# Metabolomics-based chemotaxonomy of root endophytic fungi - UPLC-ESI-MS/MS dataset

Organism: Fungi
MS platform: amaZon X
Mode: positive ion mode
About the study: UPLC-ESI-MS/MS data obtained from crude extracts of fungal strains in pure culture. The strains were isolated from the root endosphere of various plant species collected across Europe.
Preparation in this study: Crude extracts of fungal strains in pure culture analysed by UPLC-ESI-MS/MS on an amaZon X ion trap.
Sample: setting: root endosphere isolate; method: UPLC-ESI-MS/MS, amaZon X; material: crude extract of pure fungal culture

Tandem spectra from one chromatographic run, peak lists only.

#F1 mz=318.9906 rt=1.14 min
122.1022  12, 124.1098  12, 156.0938  8, 161.9656  9, 181.0074  11,
187.0013  10, 203.0988  8, 205.0447  9, 210.1089  17, 219.0328  100,
231.0566  29, 239.9814  7, 247.0138  7, 248.9429  24, 251.9340  12,
257.1660  7, 259.0905  10, 265.0770  9, 267.0075  7, 276.8782  9,
277.9039  11, 283.0814  76, 289.1535  7, 290.0866  7, 299.1727  52,
300.0905  26, 301.0798  75, 302.1185  25

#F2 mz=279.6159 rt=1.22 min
109.1321  23, 123.1666  12, 131.0454  13, 135.0698  23, 137.0466  34,
149.0380  19, 159.1329  16, 167.0343  19, 177.0843  23, 180.0836  30,
181.1195  20, 191.0903  21, 205.0877  28, 208.0365  65, 215.1725  17,
219.0556  100, 220.0029  33, 237.0419  13, 242.1370  16, 243.1497  23,
250.9634  20, 260.0074  29, 261.0713  46, 262.0276  41, 262.1968  13,
263.1386  25, 265.0430  13, 276.3184  13

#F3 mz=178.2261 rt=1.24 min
157.9970  9, 158.9460  100, 159.9203  3, 160.8404  3, 161.0383  11,
167.0179  13

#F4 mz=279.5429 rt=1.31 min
107.1330  13, 121.1101  16, 135.1730  28, 139.0961  12, 145.0772  24,
149.0679  47, 163.1710  27, 166.0221  12, 167.0326  34, 169.2028  23,
173.0871  12, 176.9934  25, 178.0199  14, 180.0217  29, 181.0494  15,
204.9078  16, 208.0684  91, 209.0800  25, 219.0209  100, 220.0342  31,
232.9016  13, 234.0321  22, 242.0220  22, 243.0862  31, 259.9755  19,
261.0729  63, 261.7075  12, 262.1000  20

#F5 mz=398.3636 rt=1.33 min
157.0175  46, 199.0821  34, 228.0968  42, 253.1740  64, 254.1929  32,
255.0708  27, 263.0688  40, 271.1534  100, 285.1512  34, 307.0406  49,
310.0662  74, 312.1235  27, 327.2872  30, 337.0991  46, 338.1474  40,
353.9227  42, 360.9793  39, 363.2899  93, 364.3170  30, 374.4299  39,
378.2984  79, 379.0778  64, 379.3678  49, 380.0618  57, 380.8974  26,
381.2176  35, 382.2072  36, 395.9457  29

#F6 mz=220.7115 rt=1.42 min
115.0240  43, 121.1480  29, 132.1157  31, 143.0530  19, 159.1126  21,
161.1588  29, 163.0555  28, 172.9679  24, 177.1933  32, 185.0532  20,
190.9153  42, 195.9442  37, 201.0963  100, 202.0613  25, 203.1842  38,
205.1134  23

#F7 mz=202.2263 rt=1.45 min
102.1040  7, 113.1203  9, 154.0146  12, 158.9689  100, 159.9234  9,
160.9358  4, 174.8386  4, 176.8877  9, 177.8917  3, 182.0648  9,
182.9703  9, 184.0614  9, 200.0310  5

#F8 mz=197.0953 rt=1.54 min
116.9283  42, 125.1673  52, 132.0287  59, 133.1648  84, 134.9594  40,
151.1654  69, 154.8702  47, 155.0256  57, 157.9593  41, 176.9722  66,
177.8106  100, 179.1791  40, 187.0879  60

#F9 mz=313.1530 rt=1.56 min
109.0991  19, 137.1227  29, 152.0817  28, 211.0996  17, 219.0640  100,
237.2939  57, 239.0533  40, 247.9533  17, 251.0247  19, 254.0495  20,
255.9960  16, 257.2078  37, 265.8721  18, 267.1347  19, 267.9564  26,
268.7723  16, 280.8968  33, 282.0535  15, 289.7296  21, 290.8650  17,
293.0160  61, 294.0433  65, 294.8411  17, 295.1650  36, 295.9916  20,
302.2405  17, 307.6876  24, 309.7576  16

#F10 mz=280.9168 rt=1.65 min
105.0218  4, 121.1197  9, 137.0937  4, 147.0923  100, 149.0094  11,
151.1148  5, 167.0676  19, 177.0608  5, 180.0561  26, 181.0307  11,
182.0352  7, 191.0243  5, 195.0240  5, 204.8618  6, 208.0263  13,
209.0705  6, 217.0865  5, 218.9887  15, 220.0149  22, 221.0856  5,
236.9570  6, 243.2029  8, 245.2212  5, 252.0824  5, 261.1437  13,
262.0880  6, 263.1494  17, 264.1136  5

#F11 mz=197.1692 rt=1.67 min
124.1156  54, 133.0503  61, 155.0147  54, 167.0841  55, 173.0532  47,
177.0924  100, 178.0742  42, 189.0292  53, 190.1167  49, 194.7889  76

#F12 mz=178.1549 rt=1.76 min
150.0783  10, 157.8508  7, 158.9429  100, 159.9480  10, 169.0842  6

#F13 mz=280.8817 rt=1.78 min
109.1032  9, 121.1102  16, 133.1254  8, 135.1100  12, 137.1022  18,
145.0644  10, 147.1012  100, 149.0636  32, 153.0100  9, 165.1689  11,
167.0355  9, 175.0450  9, 177.0943  16, 180.0395  37, 181.1238  12,
205.0070  12, 205.2046  8, 208.0839  41, 209.0270  15, 219.0108  29,
219.9776  32, 221.0544  12, 245.2669  10, 248.9881  9, 261.0886  14,
261.9955  14, 263.1265  20, 269.0792  9

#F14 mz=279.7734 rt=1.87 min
105.0744  21, 109.1226  15, 121.0767  13, 123.0861  15, 131.1219  19,
147.1667  17, 148.9952  15, 163.0069  13, 173.0982  19, 177.0869  21,
180.0428  41, 181.0804  31, 191.1343  20, 204.7838  13, 205.0031  16,
206.1111  12, 207.0121  18, 208.0805  72, 209.0811  34, 219.0525  100,
220.0313  47, 234.0476  16, 243.1276  24, 252.3017  13, 255.8245  22,
260.1880  22, 261.1602  49, 262.0893  22

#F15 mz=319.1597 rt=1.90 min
209.0542  2, 211.0512  31, 212.0717  4, 219.0351  20, 219.9592  2,
231.0748  4, 235.0443  2, 237.0625  3, 241.0198  4, 247.0487  8,
257.0952  4, 259.0317  3, 265.1150  12, 270.0729  2, 283.1124  26,
285.2103  3, 287.9022  2, 289.9280  2, 299.1422  26, 300.2320  9,
301.0836  100, 302.0753  13, 314.9756  2, 316.6782  2

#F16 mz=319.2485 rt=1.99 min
151.0432  3, 181.0816  3, 211.0530  32, 212.0892  5, 219.0421  23,
220.0807  3, 229.1380  4, 231.0400  10, 235.0332  6, 237.1751  3,
241.1121  6, 246.9561  5, 252.0969  3, 257.2264  2, 265.0631  10,
267.0410  4, 275.1010  2, 283.0600  26, 283.1945  3, 284.0662  2,
299.1872  13, 300.0721  7, 301.0835  100, 302.0682  15

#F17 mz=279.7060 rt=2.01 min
107.1362  14, 121.0682  38, 131.0662  41, 139.0194  18, 149.0812  25,
159.1193  13, 166.9708  24, 176.0313  16, 177.0658  26, 180.0219  23,
181.0579  25, 190.9931  23, 191.1318  16, 195.1041  14, 208.0857  50,
209.0790  33, 218.9986  100, 220.0885  23, 221.1028  12, 232.9637  23,
233.2180  13, 243.2928  39, 250.0051  14, 256.0021  18, 260.0786  18,
260.8398  24, 261.1594  29, 262.0688  26

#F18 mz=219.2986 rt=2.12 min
143.0844  35, 144.9767  34, 147.0824  36, 159.1101  37, 161.0976  37,
175.1193  100, 177.0750  67, 190.9289  69, 195.9704  59, 199.0362  76,
201.0722  75, 208.8866  34, 212.0677  52

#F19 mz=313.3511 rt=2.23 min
109.1174  45, 133.0953  34, 136.9837  26, 169.0503  23, 214.0421  28,
220.0391  21, 239.1609  67, 249.1113  33, 254.1367  21, 255.0194  42,
255.9082  46, 258.0529  23, 266.1503  42, 267.9943  29, 269.1216  29,
269.7156  27, 272.9857  23, 276.2701  26, 277.1371  42, 289.7722  27,
294.1479  38, 295.1406  100, 296.0726  27, 298.3665  62, 299.1103  30,
304.3371  24, 310.7681  21, 311.3035  36

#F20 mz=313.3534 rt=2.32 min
109.1105  84, 122.9553  53, 131.0559  40, 137.1763  44, 150.8989  45,
180.1200  41, 183.0441  62, 213.0518  55, 217.0531  46, 225.0766  42,
237.1550  41, 239.1486  51, 253.0564  41, 257.1080  46, 257.2875  44,
265.9905  47, 269.9510  45, 275.8415  55, 277.1641  47, 285.8494  38,
291.1609  56, 293.1530  50, 294.1121  87, 294.9114  89, 295.1842  100,
295.9985  73, 302.8774  58, 308.8782  57

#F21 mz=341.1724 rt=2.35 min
123.0801  18, 141.1157  17, 151.0955  17, 239.0432  17, 247.0301  23,
248.2101  15, 260.9524  16, 265.2150  47, 266.7703  15, 267.8539  14,
269.2435  13, 277.1184  18, 280.1397  31, 281.8452  27, 283.1336  12,
284.9910  18, 285.2962  29, 296.0060  22, 303.1771  11, 309.1643  14,
311.8660  13, 318.9635  34, 321.1508  100, 322.0626  36, 323.0472  40,
326.8194  13, 330.8351  18, 339.6656  17

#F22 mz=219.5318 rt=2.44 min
106.9750  67, 131.0218  60, 144.1778  74, 149.0596  60, 155.9548  67,
191.0893  58, 192.1065  70, 200.9314  100, 201.1850  59, 203.0148  83,
215.9321  65

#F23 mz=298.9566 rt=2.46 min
129.1732  6, 180.0652  36, 181.9593  8, 185.9158  25, 186.9728  49,
199.9061  6, 209.0102  5, 211.2405  8, 214.0531  6, 218.9978  13,
219.1918  6, 236.9229  8, 238.0934  9, 253.1002  6, 255.0843  6,
256.9991  9, 259.1129  12, 263.1066  13, 265.0334  8, 269.1414  6,
270.0219  8, 274.8714  10, 279.0326  19, 279.3379  20, 280.0861  100,
281.0427  54, 286.9114  6, 296.7899  6

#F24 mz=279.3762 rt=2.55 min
105.0840  27, 121.1531  19, 123.1107  18, 131.0161  31, 133.1015  18,
149.0786  40, 153.0636  19, 173.1039  27, 176.9572  20, 180.0443  24,
181.0226  37, 188.9592  21, 190.0409  17, 191.1668  25, 208.0825  54,
208.2615  29, 209.1234  29, 217.0785  16, 219.0466  100, 220.0068  62,
233.0413  47, 242.0231  19, 252.1732  18, 259.1102  31, 260.0852  19,
261.1555  44, 262.0586  17, 267.2745  17

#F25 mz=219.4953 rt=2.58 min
121.0532  62, 149.0749  37, 152.0219  40, 158.0439  72, 173.0776  78,
175.0918  100, 189.0840  33, 190.0752  46, 190.9705  62, 201.0851  56,
205.0058  37

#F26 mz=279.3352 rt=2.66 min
121.0742  20, 122.8737  11, 133.9883  15, 169.0711  10, 173.1449  10,
179.1355  12, 181.0397  21, 187.0969  15, 190.0333  11, 191.1145  20,
205.0256  12, 207.0755  23, 208.1053  100, 209.0450  12, 219.0471  63,
219.9185  24, 220.0782  10, 231.0661  16, 233.0291  10, 243.2132  12,
247.0794  14, 259.0640  28, 260.1190  16, 261.1527  47, 262.0521  22,
262.2386  12, 263.0786  11, 264.8352  11

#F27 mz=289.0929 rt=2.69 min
119.0918  4, 175.1341  15, 187.0844  4, 189.0925  5, 203.0921  7,
207.0631  7, 209.0132  4, 211.0499  83, 213.0031  5, 217.1499  4,
223.9591  4, 225.0179  8, 225.1960  4, 229.0540  9, 234.9291  5,
241.0712  18, 243.1111  8, 247.0159  6, 253.0607  13, 259.2055  5,
261.1739  9, 263.7734  4, 269.1382  28, 269.2905  4, 270.0385  12,
271.0515  100, 273.0222  4, 279.0894  4

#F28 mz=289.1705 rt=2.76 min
155.1866  6, 159.0548  6, 161.0842  5, 175.1200  7, 189.0208  5,
203.0804  8, 209.0525  5, 211.0728  100, 212.0273  6, 213.1214  5,
217.9906  5, 225.1113  13, 229.0779  6, 229.9938  5, 230.2218  5,
235.0814  5, 240.9600  12, 241.1476  5, 243.2079  5, 251.9327  5,
253.0829  16, 261.1568  12, 268.9310  10, 269.1990  28, 270.1038  11,
271.0562  94, 272.0244  9, 279.9593  5

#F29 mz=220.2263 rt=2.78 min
145.0215  4, 160.1156  3, 161.0723  62, 173.0463  3, 174.1914  3,
176.9707  3, 191.0162  15, 199.8407  6, 200.0799  4, 201.0668  8,
202.0836  100, 202.9153  6, 206.9906  3, 217.0531  5

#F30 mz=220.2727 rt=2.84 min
119.0532  5, 133.0467  8, 143.0222  5, 144.9279  9, 147.1786  6,
161.0947  88, 176.0527  23, 178.1157  8, 187.9946  8, 191.0360  22,
201.1082  15, 202.0973  100, 203.1132  11, 210.8971  7, 217.8028  7
